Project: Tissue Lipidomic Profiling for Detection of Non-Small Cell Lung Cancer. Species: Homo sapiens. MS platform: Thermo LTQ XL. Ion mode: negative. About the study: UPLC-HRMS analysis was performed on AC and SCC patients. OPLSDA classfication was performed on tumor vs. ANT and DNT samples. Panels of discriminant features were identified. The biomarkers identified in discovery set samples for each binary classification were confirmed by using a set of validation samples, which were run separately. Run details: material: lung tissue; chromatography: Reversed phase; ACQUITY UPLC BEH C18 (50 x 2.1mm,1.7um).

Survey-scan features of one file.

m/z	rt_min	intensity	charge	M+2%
733.647	14.40	1.9e5	1	-
808.613	14.40	1.6e5	1	-
145.051	14.40	1.4e5	-	-
726.662	14.40	1.1e5	-	-
136.890	14.40	1.0e5	-	-
187.062	14.40	8.5e4	-	-
173.660	14.40	7.8e4	-	-
863.567	14.40	6.7e4	-	-
150.030	14.40	6.1e4	-	-
151.039	14.40	5.7e4	-	-
201.041	14.40	5.3e4	-	-
1031.786	14.41	9.1e4	-	-
749.642	14.41	5.8e4	-	-
828.650	14.43	4.7e5	1	16
159.030	14.43	1.1e5	-	-
241.093	14.43	6.3e4	-	-
139.006	14.45	2.6e5	-	-
1028.727	14.45	9.8e4	-	-
121.003	14.45	7.8e4	-	-
307.067	14.45	5.7e4	-	-
1035.765	14.47	1.4e5	1	39
215.837	14.47	1.0e5	-	-
1142.822	14.47	7.8e4	-	-
884.720	14.47	7.3e4	-	-
411.073	14.47	6.6e4	-	-
986.759	14.49	4.9e5	1	-
910.728	14.49	7.4e4	1	-
168.066	14.51	6.0e4	-	-
666.639	14.51	5.7e4	-	-
189.030	14.51	5.6e4	-	-
756.671	14.51	5.5e4	-	-
139.006	14.53	2.3e5	-	-
724.911	14.53	7.0e4	-	-
166.040	14.53	6.8e4	-	-
689.623	14.53	6.2e4	-	-
780.633	14.53	5.7e4	-	-
222.041	14.53	5.6e4	-	-
164.034	14.53	5.3e4	-	-
936.744	14.55	6.6e5	1	19
765.642	14.55	4.1e5	1	-
698.657	14.55	1.6e5	-	-
714.641	14.55	1.2e5	-	-
779.560	14.55	9.4e4	-	-
239.057	14.57	5.5e4	-	-
131.035	14.59	1.2e5	-	-
808.665	14.59	7.5e4	-	-
876.707	14.59	7.5e4	-	-
776.639	14.61	8.1e5	1	14
725.642	14.61	4.6e5	1	-
790.558	14.61	3.6e5	1	-
698.622	14.61	3.4e5	1	36
963.760	14.61	2.1e5	-	-
139.006	14.61	2.0e5	-	-
812.655	14.61	9.3e4	1	-
710.614	14.61	8.4e4	-	-
740.679	14.61	8.3e4	-	-
115.039	14.61	5.6e4	-	-
1004.770	14.63	8.2e5	1	25
974.760	14.63	1.4e5	1	-
168.056	14.63	7.8e4	-	-
838.671	14.63	7.2e4	-	-
954.754	14.65	4.2e5	1	25
144.056	14.65	2.0e5	-	-
1030.786	14.65	1.3e5	-	-
181.079	14.65	1.0e5	-	-
159.055	14.65	7.9e4	-	-
366.940	14.65	5.8e4	-	-
153.029	14.65	5.2e4	-	-
131.035	14.67	1.2e5	-	-
164.046	14.67	6.5e4	-	-
193.051	14.67	6.4e4	-	-
158.071	14.67	6.3e4	-	-
148.060	14.67	5.9e4	-	-
1012.772	14.69	2.5e5	1	-
985.749	14.69	1.5e5	-	-
120.019	14.69	1.1e5	-	-
758.592	14.69	6.0e4	-	-
950.760	14.69	5.3e4	-	-
980.770	14.71	4.5e5	1	22
1011.764	14.71	2.0e5	-	-
680.656	14.71	1.6e5	1	-
181.079	14.71	1.0e5	-	-
186.066	14.71	7.3e4	-	-
196.051	14.71	5.6e4	-	-
1015.789	14.73	1.9e5	1	-
1007.786	14.73	1.2e5	-	-
1026.775	14.73	8.8e4	1	-
459.060	14.74	1.4e5	-	-
1037.780	14.74	1.3e5	1	-
289.056	14.74	5.6e4	-	-
116.024	14.76	2.9e5	-	-
145.051	14.76	1.4e5	-	-
169.015	14.76	7.1e4	-	-
159.019	14.78	7.3e4	-	-
163.014	14.78	6.8e4	-	-
212.046	14.78	5.7e4	-	-
1014.790	14.80	1.7e5	-	-
162.066	14.80	9.2e4	-	-
104.024	14.80	8.5e4	-	-
189.041	14.80	7.2e4	-	-
700.909	14.80	7.1e4	-	-
1056.763	14.80	5.7e4	-	-
201.041	14.80	5.2e4	-	-
988.775	14.82	8.3e5	1	22
722.668	14.82	6.5e5	1	12
790.655	14.82	4.5e5	1	13
739.658	14.82	2.4e5	1	-
804.575	14.82	1.7e5	1	-
176.046	14.82	8.3e4	-	-
373.141	14.84	1.3e5	-	-
181.079	14.84	1.2e5	-	-
242.943	14.84	6.1e4	-	-
938.759	14.86	5.4e5	1	22
197.962	14.86	7.8e4	-	-
707.184	14.86	7.4e4	-	-
469.986	14.86	5.7e4	-	-
116.920	14.86	5.2e4	-	-
227.057	14.86	5.2e4	-	-
140.070	14.88	6.8e5	-	-
501.092	14.88	1.6e5	1	-
131.035	14.88	1.3e5	-	-
964.775	14.90	2.8e5	1	32
248.960	14.90	2.3e5	-	-
168.835	14.92	1.8e5	-	-
146.965	14.92	8.8e4	-	-
260.772	14.92	6.8e4	-	-
114.988	14.92	5.9e4	-	-
1002.791	14.92	5.4e4	-	-
442.120	14.92	5.3e4	-	-
426.126	14.94	2.9e5	1	-
296.068	14.94	2.9e5	1	-
145.051	14.94	1.3e5	-	-
352.953	14.94	7.9e4	-	-
170.071	14.94	7.6e4	-	-
174.828	14.94	7.0e4	-	-
118.028	14.94	6.0e4	-	-
471.130	14.94	6.0e4	-	-
264.766	14.94	6.0e4	-	-
198.066	14.94	6.0e4	-	-
513.060	14.94	5.4e4	-	-
185.035	14.94	5.4e4	-	-
209.082	14.94	5.3e4	-	-
656.576	14.94	5.2e4	-	-
1032.802	14.96	1.7e5	1	-
226.978	14.96	7.7e4	-	-
465.974	14.96	6.2e4	-	-
191.045	14.96	5.9e4	-	-
538.114	14.96	5.8e4	-	-
181.060	14.96	5.7e4	-	-
159.893	14.96	5.3e4	-	-
140.070	14.98	6.9e5	-	-
170.832	14.98	3.7e5	-	-
131.035	14.98	1.2e5	-	-
358.952	14.98	1.2e5	-	-
191.107	14.98	7.5e4	-	-
360.954	14.98	6.6e4	-	-
255.929	14.98	5.6e4	-	-
269.960	14.98	5.6e4	-	-
982.786	15.00	3.4e5	1	20
172.829	15.00	1.9e5	-	-
197.807	15.00	8.5e4	-	-
262.769	15.00	8.4e4	-	-
1039.795	15.00	7.2e4	1	42
195.810	15.00	7.1e4	-	-
157.011	15.00	5.4e4	-	-
768.709	15.00	5.4e4	-	-
1008.801	15.02	1.3e5	1	-
210.041	15.02	5.4e4	-	-
182.861	15.04	9.1e4	-	-
214.851	15.04	6.0e4	-	-
357.953	15.04	5.8e4	-	-
139.006	15.06	3.7e5	-	-
1013.780	15.06	7.2e4	-	-
659.635	15.07	6.6e4	-	-
231.931	15.09	4.2e5	-	-
316.739	15.09	3.7e5	-	-
723.479	15.09	2.9e5	2	-
187.941	15.09	2.7e5	-	-
381.085	15.09	2.4e5	-	-
173.008	15.11	9.0e5	-	-
318.737	15.11	1.5e5	-	-
895.039	15.11	1.1e5	-	-
226.830	15.11	1.0e5	-	-
473.283	15.11	8.7e4	-	-
224.023	15.11	7.0e4	-	-
1065.596	15.11	6.0e4	2	-
265.148	15.13	2.4e5	1	-
325.078	15.13	1.2e5	-	-
1017.809	15.13	9.1e4	1	-
421.227	15.13	8.7e4	-	-
325.184	15.15	1.6e5	-	-
210.848	15.17	1.0e5	-	-
894.538	15.17	8.0e4	-	-
136.039	15.17	5.3e4	-	-
134.893	15.19	3.1e5	-	-
966.791	15.19	1.5e5	1	35
206.850	15.19	8.5e4	-	-
195.067	15.19	8.3e4	-	-
814.519	15.19	5.5e4	2	-
140.070	15.21	6.9e5	-	-
